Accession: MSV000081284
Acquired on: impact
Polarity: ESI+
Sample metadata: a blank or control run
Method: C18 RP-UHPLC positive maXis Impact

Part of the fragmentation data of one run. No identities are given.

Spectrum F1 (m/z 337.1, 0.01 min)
strong (>30%): 294.9 312.9 337.1
medium (5-30%): 276.9 308.9 290.9 296.9 295.9 331.2 313.9

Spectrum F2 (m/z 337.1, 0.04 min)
strong (>30%): 294.9 312.9 337.1 290.9 276.9
medium (5-30%): 308.9 295.9 299.9 296.9 314.9

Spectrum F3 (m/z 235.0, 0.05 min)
strong (>30%): 235.0
medium (5-30%): 216.9 198.9
weak (<5%): 85.0 200.9 195.0 176.9 230.9 168.9 232.9

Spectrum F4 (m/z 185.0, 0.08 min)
strong (>30%): 143.0 175.0 134.0
medium (5-30%): 157.0 185.0 143.5 85.0 173.0 125.0 139.0

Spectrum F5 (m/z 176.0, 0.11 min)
strong (>30%): 157.0 139.0 176.0 134.9 173.0 153.0 159.0 139.0
medium (5-30%): 107.0 171.0

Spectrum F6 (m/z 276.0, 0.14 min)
strong (>30%): 235.0 253.0
medium (5-30%): 216.9 236.0 237.0 198.9
weak (<5%): 254.0 255.0 258.0

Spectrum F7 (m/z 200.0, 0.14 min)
strong (>30%): 175.0 177.0
medium (5-30%): 157.0 195.0 159.0 139.0 141.0 193.0 176.0 125.0

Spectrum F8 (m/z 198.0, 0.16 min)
strong (>30%): 175.0 177.0
medium (5-30%): 157.0 195.0 159.0 139.0 193.0 125.0 121.0 176.0

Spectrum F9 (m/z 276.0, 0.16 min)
strong (>30%): 235.0 253.0
medium (5-30%): 216.9 236.0 237.0 198.9
weak (<5%): 254.0 255.0

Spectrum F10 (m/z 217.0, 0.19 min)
strong (>30%): 200.9 216.9 85.0 194.9 105.0 198.9 215.0 176.9 201.9 158.9

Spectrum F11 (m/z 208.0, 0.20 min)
strong (>30%): 175.0
medium (5-30%): 157.0 185.0 139.0 177.0 85.0 123.0 159.0 176.0 121.0

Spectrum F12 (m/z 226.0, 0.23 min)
strong (>30%): 175.0 185.0 157.0
medium (5-30%): 139.0 203.0 167.0 159.0 201.0 193.0 123.0

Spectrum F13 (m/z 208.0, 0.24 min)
strong (>30%): 175.0 185.0 157.0
medium (5-30%): 85.0 177.0 139.0 123.0 159.0 176.0 141.0

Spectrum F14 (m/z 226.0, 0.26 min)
strong (>30%): 175.0 185.0
medium (5-30%): 157.0 139.0 200.9 203.0 123.0 167.0 177.0 159.0

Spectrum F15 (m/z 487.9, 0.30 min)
strong (>30%): 446.9 428.9 368.9
medium (5-30%): 429.9 350.9 410.8 448.9 464.9 386.9 447.9

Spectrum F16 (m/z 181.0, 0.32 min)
strong (>30%): 175.0 177.0 157.0
medium (5-30%): 139.0 143.0 114.0 153.0 159.0 98.0 134.0

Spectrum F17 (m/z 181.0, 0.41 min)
strong (>30%): 175.0 177.0 157.0
medium (5-30%): 143.0 139.0 132.0 114.0 134.9 153.0 171.0

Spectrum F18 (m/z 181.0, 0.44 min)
strong (>30%): 175.0 177.0
medium (5-30%): 157.0 98.0 171.0 143.0 132.0 139.0 153.0 114.0

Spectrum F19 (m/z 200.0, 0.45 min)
strong (>30%): 175.0 177.0 157.0
medium (5-30%): 195.0 159.0 139.0 125.0 176.0 193.0 141.0

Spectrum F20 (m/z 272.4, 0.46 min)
strong (>30%): 235.0 253.0
medium (5-30%): 216.9 198.9
weak (<5%): 269.9 158.9 85.0 237.0 174.9 260.9

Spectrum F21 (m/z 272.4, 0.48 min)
strong (>30%): 235.0
medium (5-30%): 253.0 216.9 198.9
weak (<5%): 176.9 230.9 269.9 158.9 239.9 195.0

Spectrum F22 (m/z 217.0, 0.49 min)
strong (>30%): 200.9 198.9 85.0 197.0 201.4 105.0 215.0 176.9 216.9 179.0

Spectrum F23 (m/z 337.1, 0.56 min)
strong (>30%): 312.9 294.9 308.9 337.1
medium (5-30%): 276.9 295.9 296.9 290.9 331.2 313.9

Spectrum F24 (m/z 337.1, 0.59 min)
strong (>30%): 294.9 312.9 337.1
medium (5-30%): 308.9 276.9 296.9 290.9 269.9 299.9 314.9

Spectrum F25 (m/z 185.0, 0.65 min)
strong (>30%): 143.0 175.0 134.0
medium (5-30%): 157.0 85.0 144.0 98.0 139.0 114.0 125.0

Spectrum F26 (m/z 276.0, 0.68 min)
strong (>30%): 235.0 253.0
medium (5-30%): 216.9 236.0 237.0 198.9
weak (<5%): 254.0 189.0 255.0

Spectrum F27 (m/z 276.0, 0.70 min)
strong (>30%): 235.0 253.0
medium (5-30%): 216.9 236.0 237.0 198.9
weak (<5%): 254.0 255.0 85.0

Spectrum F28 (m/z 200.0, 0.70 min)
strong (>30%): 175.0 177.0
medium (5-30%): 195.0 157.0 159.0 139.0 125.0 176.0 193.0 107.0

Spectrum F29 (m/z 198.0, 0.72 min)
strong (>30%): 175.0 177.0
medium (5-30%): 157.0 195.0 159.0 139.0 193.0 176.0 125.0 141.0

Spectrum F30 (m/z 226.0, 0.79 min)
strong (>30%): 175.0 185.0
medium (5-30%): 157.0 167.0 200.9 139.0 203.0 176.0 177.0 159.0

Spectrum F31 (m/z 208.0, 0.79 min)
strong (>30%): 175.0
medium (5-30%): 185.0 157.0 139.0 85.0 177.0 193.0
weak (<5%): 171.0 123.0 159.0

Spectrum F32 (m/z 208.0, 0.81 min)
strong (>30%): 175.0 185.0 157.0
medium (5-30%): 139.0 85.0 177.0 123.0 159.0 193.0 121.0

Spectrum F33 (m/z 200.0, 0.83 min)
strong (>30%): 175.0 177.0
medium (5-30%): 195.0 157.0 159.0 139.0 193.0 141.0 125.0 121.0

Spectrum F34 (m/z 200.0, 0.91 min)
strong (>30%): 175.0 177.0 157.0
medium (5-30%): 195.0 159.0 139.0 125.0 193.0 176.0 107.0

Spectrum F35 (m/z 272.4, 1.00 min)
strong (>30%): 235.0 253.0
medium (5-30%): 216.9 198.9 269.9
weak (<5%): 158.9 230.9 234.9 175.0 194.9

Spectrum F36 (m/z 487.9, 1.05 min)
strong (>30%): 428.9 446.9 368.9
medium (5-30%): 464.9 410.8 447.9 448.9 430.9 429.9 369.9

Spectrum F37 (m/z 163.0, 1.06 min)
strong (>30%): 143.0 134.0
medium (5-30%): 143.5 125.0 144.0 134.5 155.0
weak (<5%): 97.0 153.0 95.0

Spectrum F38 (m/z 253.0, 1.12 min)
strong (>30%): 235.0 253.0
medium (5-30%): 216.9 236.0 198.9 237.0 239.9
weak (<5%): 248.9 230.9 158.9

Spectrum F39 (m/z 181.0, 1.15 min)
strong (>30%): 175.0 177.0 157.0
medium (5-30%): 143.0 139.0 153.0 171.0 159.0 134.0 98.0

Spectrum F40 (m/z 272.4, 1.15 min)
strong (>30%): 235.0 253.0
medium (5-30%): 216.9 269.9 198.9
weak (<5%): 239.9 242.9 230.9 262.9

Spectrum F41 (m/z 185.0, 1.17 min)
strong (>30%): 143.0 175.0 134.0
medium (5-30%): 125.0 157.0 143.5 144.0 185.0 173.0 85.0

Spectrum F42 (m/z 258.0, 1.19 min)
strong (>30%): 235.0 253.0
medium (5-30%): 236.0 237.0 230.9 248.9 216.9 255.0 212.9 198.9

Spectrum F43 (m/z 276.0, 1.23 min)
strong (>30%): 235.0 253.0
medium (5-30%): 216.9 236.0 198.9 237.0
weak (<5%): 254.0 248.9 255.0

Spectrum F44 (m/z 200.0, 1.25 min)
strong (>30%): 175.0 177.0
medium (5-30%): 195.0 157.0 159.0 139.0 193.0 176.0 141.0 107.0

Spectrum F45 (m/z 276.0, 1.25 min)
strong (>30%): 235.0 253.0
medium (5-30%): 216.9 236.0 237.0 198.9
weak (<5%): 254.0 255.0

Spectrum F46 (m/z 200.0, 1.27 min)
strong (>30%): 175.0 177.0
medium (5-30%): 195.0 157.0 159.0 193.0 139.0 85.0 125.0 107.0

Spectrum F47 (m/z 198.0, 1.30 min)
strong (>30%): 175.0 177.0
medium (5-30%): 157.0 195.0 159.0 193.0 139.0 141.0 121.0 176.0

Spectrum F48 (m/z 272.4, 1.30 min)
strong (>30%): 235.0 253.0
medium (5-30%): 216.9 198.9 269.9
weak (<5%): 260.9 85.0 158.9 192.9 248.9

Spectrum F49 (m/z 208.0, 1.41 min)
strong (>30%): 175.0 185.0 157.0
medium (5-30%): 139.0 177.0 85.0 176.0 121.0 193.0 159.0

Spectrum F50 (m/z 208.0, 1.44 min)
strong (>30%): 175.0 185.0 157.0
medium (5-30%): 85.0 139.0 159.0 141.0 177.0 105.0 167.0

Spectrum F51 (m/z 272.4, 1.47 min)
strong (>30%): 235.0 253.0
medium (5-30%): 216.9
weak (<5%): 198.9 230.9 242.9 269.9 176.9 248.9 195.0

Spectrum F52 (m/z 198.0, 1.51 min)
strong (>30%): 175.0 177.0 157.0
medium (5-30%): 195.0 193.0 139.0 159.0 107.0 125.0 176.0

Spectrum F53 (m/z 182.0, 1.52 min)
strong (>30%): 175.0 143.0 134.0 157.0
medium (5-30%): 177.0 173.0 139.0 125.0 98.0 159.0

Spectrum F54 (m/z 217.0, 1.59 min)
strong (>30%): 200.9 216.9 198.9 194.9 105.0 158.9 176.9 130.9 215.0
medium (5-30%): 85.0

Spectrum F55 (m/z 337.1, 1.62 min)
strong (>30%): 294.9 312.9 308.9 337.1
medium (5-30%): 276.9 290.9 299.9 313.9 331.2 296.9

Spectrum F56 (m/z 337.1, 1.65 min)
strong (>30%): 294.9 312.9 337.1 308.9
medium (5-30%): 290.9 276.9 331.2 299.9 313.9 317.9

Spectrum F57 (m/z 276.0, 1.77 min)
strong (>30%): 235.0 253.0
medium (5-30%): 216.9 236.0 198.9 237.0
weak (<5%): 254.0 255.0 248.9 153.0

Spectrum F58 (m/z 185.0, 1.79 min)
strong (>30%): 143.0 175.0 134.0
medium (5-30%): 157.0 125.0 173.0 185.0 144.0 85.0 139.0

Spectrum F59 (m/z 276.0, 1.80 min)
strong (>30%): 235.0 253.0
medium (5-30%): 216.9 236.0 198.9 237.0
weak (<5%): 255.0 254.0 258.0 153.0

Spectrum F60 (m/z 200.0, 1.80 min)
strong (>30%): 175.0 177.0 195.0
medium (5-30%): 157.0 159.0 139.0 193.0 107.0 141.0 125.0
